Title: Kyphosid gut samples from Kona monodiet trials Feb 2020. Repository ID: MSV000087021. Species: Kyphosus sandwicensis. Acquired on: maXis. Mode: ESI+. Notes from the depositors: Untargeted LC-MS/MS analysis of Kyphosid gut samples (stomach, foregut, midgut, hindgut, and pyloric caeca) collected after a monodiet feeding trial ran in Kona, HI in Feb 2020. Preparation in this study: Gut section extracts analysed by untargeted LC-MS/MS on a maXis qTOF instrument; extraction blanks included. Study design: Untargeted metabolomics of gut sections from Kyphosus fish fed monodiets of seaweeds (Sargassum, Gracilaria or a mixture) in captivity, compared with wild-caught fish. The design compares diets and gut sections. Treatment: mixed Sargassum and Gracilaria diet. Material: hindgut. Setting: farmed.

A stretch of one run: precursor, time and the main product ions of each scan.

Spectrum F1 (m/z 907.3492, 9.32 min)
907.350|1000
839.496|7
284.812|7
80.948|7
346.788|7

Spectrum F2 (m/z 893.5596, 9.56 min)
539.243|1000
540.244|361
893.556|351
615.257|193
541.249|84
616.263|59
614.253|44

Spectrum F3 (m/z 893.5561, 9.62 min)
539.241|1000
540.245|396
893.556|273
615.255|178
616.264|92
541.247|61
614.257|35

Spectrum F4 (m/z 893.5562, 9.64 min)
539.242|1000
540.246|362
893.556|258
615.258|200
541.247|80
616.259|74
614.248|48

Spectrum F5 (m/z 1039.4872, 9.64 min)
871.576|1000
872.577|610
593.277|274
873.586|171
533.257|123
594.285|114
592.268|112
874.584|40

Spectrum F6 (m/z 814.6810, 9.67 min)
264.269|1000
184.074|615
616.602|471
591.497|282
634.615|237
265.272|203
617.607|185
252.269|174
796.669|148
635.613|138
604.602|121
282.279|108
370.368|77
185.078|69

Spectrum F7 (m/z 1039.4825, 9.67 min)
871.575|1000
872.576|663
593.276|222
873.580|181
533.259|104
594.282|79
592.271|69
874.574|49
534.263|37

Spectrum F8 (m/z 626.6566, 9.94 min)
623.029|1000
624.034|911
190.901|246
541.012|222
625.035|185
559.019|150
542.011|127
478.996|105
331.955|83
351.961|64
252.235|53

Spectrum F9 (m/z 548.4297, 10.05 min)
548.427|1000
320.217|45
184.888|39
545.317|25
306.205|23

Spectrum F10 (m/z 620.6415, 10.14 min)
540.007|1000
477.989|322
558.017|321
475.994|208
393.971|170
455.987|168
415.972|128
413.978|117
331.954|106
541.007|105
351.961|94
287.947|57
478.988|53
269.936|53

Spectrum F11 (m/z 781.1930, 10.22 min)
781.187|1000
352.805|38
107.968|36
301.060|35
357.072|30
284.815|29
400.732|29
359.030|28

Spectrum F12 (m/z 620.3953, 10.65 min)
620.393|1000
540.007|667
477.987|313
558.016|309
393.970|171
158.964|152
475.993|137
541.012|104
415.974|103
455.988|97
90.978|94
413.980|92
382.200|90
216.922|84

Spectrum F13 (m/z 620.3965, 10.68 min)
620.394|1000
540.004|845
477.990|265
558.017|263
455.992|184
475.994|179
393.973|157
158.963|146
382.202|143
331.953|126
413.974|115
415.976|101
216.921|92
226.951|88

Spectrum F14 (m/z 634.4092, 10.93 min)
634.411|1000
158.964|193
396.215|170
632.389|107
226.951|106
264.267|91
397.219|68
90.979|61
282.282|27
252.271|24
394.196|19
162.050|19
571.503|18

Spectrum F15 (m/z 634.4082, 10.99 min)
634.409|1000
396.215|227
226.951|195
264.268|141
158.964|110
397.218|69
632.393|52
90.977|51
398.210|25
162.051|23
422.193|21
354.238|18
330.238|17
175.033|15

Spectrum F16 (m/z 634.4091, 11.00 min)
634.410|1000
396.216|254
158.964|149
226.951|114
264.270|86
90.978|78
397.218|59
632.387|43
422.190|22
398.224|17
252.270|17
161.018|17
282.283|15
394.192|13

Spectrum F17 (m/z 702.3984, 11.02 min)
634.408|1000
226.951|575
635.415|446
158.965|263
636.409|163
142.939|70
396.220|67
362.926|66
637.422|61
90.977|55
162.049|48
700.627|41

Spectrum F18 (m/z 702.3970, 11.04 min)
634.410|1000
226.951|707
635.411|544
158.964|294
636.416|169
90.977|130
362.925|78
227.957|77
396.215|61
200.952|48
132.987|47
632.386|46
176.067|38

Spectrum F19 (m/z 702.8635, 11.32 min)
226.952|1000
634.409|668
158.964|336
635.414|211
362.926|180
90.977|96
636.420|75
396.216|67
294.938|44
227.953|41

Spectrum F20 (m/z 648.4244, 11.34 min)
648.426|1000
410.231|171
646.409|91
226.951|89
164.920|85
158.965|77
175.032|58
90.977|46
176.067|44
411.239|44
200.954|43
312.043|38
232.909|34
142.939|28

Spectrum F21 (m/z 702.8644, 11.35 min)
226.952|1000
634.410|474
158.964|331
635.412|183
362.926|145
90.978|91
227.955|78
636.418|69
430.912|40
396.212|38
200.956|37
294.940|36
228.954|32

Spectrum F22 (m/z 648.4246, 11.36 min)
648.427|1000
410.232|197
226.951|142
164.920|97
646.411|93
175.033|73
347.095|65
158.964|57
90.978|50
411.237|49
176.066|43
242.932|33
264.271|32
396.220|31

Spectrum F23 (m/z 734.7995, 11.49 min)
226.951|1000
158.964|327
362.925|138
90.977|81
227.954|61
294.938|49
691.509|34
430.907|32

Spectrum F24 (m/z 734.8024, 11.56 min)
226.952|1000
158.964|270
362.928|133
90.978|87
227.955|59
294.940|56

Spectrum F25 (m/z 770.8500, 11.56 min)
226.952|1000
362.927|223
158.964|166
430.914|160
634.412|135
294.939|79
90.978|61
227.955|56
635.410|47
636.409|33

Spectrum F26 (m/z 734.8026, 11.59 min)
226.951|1000
158.964|262
362.926|146
90.978|87
294.937|70
227.957|50
691.503|33

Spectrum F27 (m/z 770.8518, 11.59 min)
226.951|1000
362.925|201
158.964|174
634.408|112
430.911|101
294.939|74
90.978|46
635.415|39
227.953|34

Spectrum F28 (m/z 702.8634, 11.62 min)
226.951|1000
158.965|227
634.409|188
362.926|99
635.407|65
227.954|61
430.918|53
90.977|41
294.939|35
636.409|33

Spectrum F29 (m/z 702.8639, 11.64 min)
226.951|1000
158.964|209
634.410|168
362.926|130
430.913|69
90.978|63
635.410|62
227.954|58
294.938|48

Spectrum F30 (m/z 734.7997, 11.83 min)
226.951|1000
158.964|266
362.925|112
90.978|68
227.955|48
430.908|35
673.497|33
294.938|32

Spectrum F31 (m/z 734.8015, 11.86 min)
226.951|1000
158.964|307
362.926|140
90.978|99
227.955|59
430.912|49
294.939|46

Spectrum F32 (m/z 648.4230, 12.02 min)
648.423|1000
226.952|270
410.230|186
158.965|116
175.033|93
646.409|89
164.920|88
90.978|78
176.064|68
311.009|63
312.036|62
264.271|51
408.222|40
436.212|37

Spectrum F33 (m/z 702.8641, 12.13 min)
226.951|1000
158.965|210
362.926|132
634.409|64
294.939|54
90.978|53
430.915|49

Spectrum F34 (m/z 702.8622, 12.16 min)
226.951|1000
158.964|216
362.926|131
634.408|67
294.939|61
90.978|56
635.410|37
430.916|32

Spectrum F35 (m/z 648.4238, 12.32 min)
648.424|1000
410.228|215
226.952|203
158.964|153
264.265|136
347.094|114
646.410|94
164.922|84
90.978|72
411.234|71
200.953|42

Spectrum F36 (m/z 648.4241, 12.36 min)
648.427|1000
410.231|278
646.409|135
226.951|102
158.965|75
347.095|67
164.920|54
232.908|51
411.235|46
264.270|43
200.951|43
216.924|39
396.218|26
320.868|22

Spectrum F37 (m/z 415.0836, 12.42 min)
347.095|1000
90.979|167
348.099|103
349.109|59
185.040|47

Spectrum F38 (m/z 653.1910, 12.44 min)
200.952|1000
226.952|863
653.192|453
158.964|443
336.926|393
174.952|280
310.928|265
472.900|199
404.913|198
90.978|171
347.096|146
242.942|129
362.926|120
378.913|101

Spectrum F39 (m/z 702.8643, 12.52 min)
226.951|1000
158.964|250
362.926|150
90.978|79
430.913|50
294.938|36
227.955|31
